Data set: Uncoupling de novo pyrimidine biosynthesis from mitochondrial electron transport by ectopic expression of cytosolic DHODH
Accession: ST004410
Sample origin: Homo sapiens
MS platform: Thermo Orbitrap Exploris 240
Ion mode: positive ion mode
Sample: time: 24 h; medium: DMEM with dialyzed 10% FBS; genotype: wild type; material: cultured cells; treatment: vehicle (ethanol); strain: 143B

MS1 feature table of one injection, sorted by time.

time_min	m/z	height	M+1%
7.23	162.076	2.5e5	-
7.23	85.028	1.6e5	-
7.24	299.258	5.1e5	-
7.24	211.962	3.9e5	-
7.24	106.086	3.1e5	-
7.24	166.107	1.9e5	-
7.26	195.123	1.1e6	-
7.26	349.118	1.0e6	-
7.26	124.999	1.0e6	-
7.26	60.081	7.0e5	-
7.26	269.094	6.5e5	-
7.26	335.095	5.7e5	-
7.26	64.778	5.5e5	-
7.26	226.926	5.3e5	-
7.26	166.063	5.0e5	-
7.26	406.132	4.4e5	-
7.26	240.099	3.8e5	-
7.26	214.099	3.8e5	-
7.26	257.896	3.5e5	-
7.26	98.984	3.4e5	-
7.26	365.105	3.3e5	-
7.26	213.095	2.6e5	-
7.26	128.071	2.5e5	-
7.26	206.991	1.8e5	-
7.28	71.073	7.7e5	-
7.28	446.159	7.6e5	-
7.28	552.147	5.6e5	-
7.28	436.084	5.5e5	-
7.28	262.103	4.5e5	-
7.28	269.211	4.2e5	-
7.28	98.985	4.2e5	-
7.28	284.107	4.0e5	-
7.28	251.017	3.4e5	-
7.28	295.043	3.2e5	-
7.28	267.196	3.0e5	-
7.28	71.073	2.9e5	-
7.28	297.242	2.9e5	-
7.28	430.230	1.9e5	-
7.28	371.316	1.6e5	-
7.28	87.044	1.6e5	-
7.28	169.086	1.6e5	-
7.29	414.102	1.2e6	-
7.29	221.019	6.9e5	-
7.29	86.096	4.8e5	-
7.29	389.179	4.5e5	-
7.29	553.169	4.2e5	-
7.29	208.169	3.5e5	-
7.29	554.142	3.4e5	-
7.29	86.097	3.3e5	-
7.29	258.330	3.1e5	-
7.29	175.096	2.8e5	-
7.29	195.088	2.5e5	-
7.29	125.071	2.5e5	-
7.29	227.201	2.3e5	-
7.29	172.116	2.1e5	-
7.29	70.023	1.9e5	-
7.31	151.096	7.6e5	-
7.31	416.097	5.7e5	-
7.31	121.063	4.0e5	-
7.31	196.118	2.3e5	-
7.31	327.008	2.1e5	-
7.32	214.012	2.6e5	-
7.32	182.081	2.3e5	-
7.32	132.080	2.1e5	-
7.34	308.280	2.6e5	-
7.34	405.107	2.6e5	-
7.34	427.089	1.6e5	-
7.34	350.121	1.5e5	-
7.35	180.087	2.2e5	-
7.35	252.144	1.8e5	-
7.35	285.206	1.7e5	-
7.35	279.093	1.4e5	-
7.35	119.070	8.7e4	-
7.35	227.128	7.7e4	-
7.37	230.096	8.7e5	25
7.37	348.070	4.2e5	-
7.37	250.051	3.3e5	-
7.37	258.168	2.5e5	-
7.37	277.199	2.4e5	-
7.37	243.109	2.1e5	-
7.37	148.004	2.1e5	-
7.37	226.180	1.9e5	-
7.37	405.144	1.8e5	-
7.37	317.193	1.6e5	-
7.37	225.196	1.5e5	-
7.37	286.238	1.3e5	-
7.37	283.190	1.3e5	-
7.37	373.172	1.1e5	-
7.37	198.097	9.4e4	-
7.38	126.022	8.9e5	-
7.38	284.080	8.0e5	-
7.38	176.092	6.2e5	-
7.38	224.164	3.6e5	-
7.38	688.115	3.2e5	-
7.38	133.074	3.2e5	-
7.38	789.132	2.1e5	-
7.38	328.187	1.5e5	-
7.38	343.165	1.5e5	-
7.38	70.065	9.6e4	-
7.38	183.101	9.0e4	-
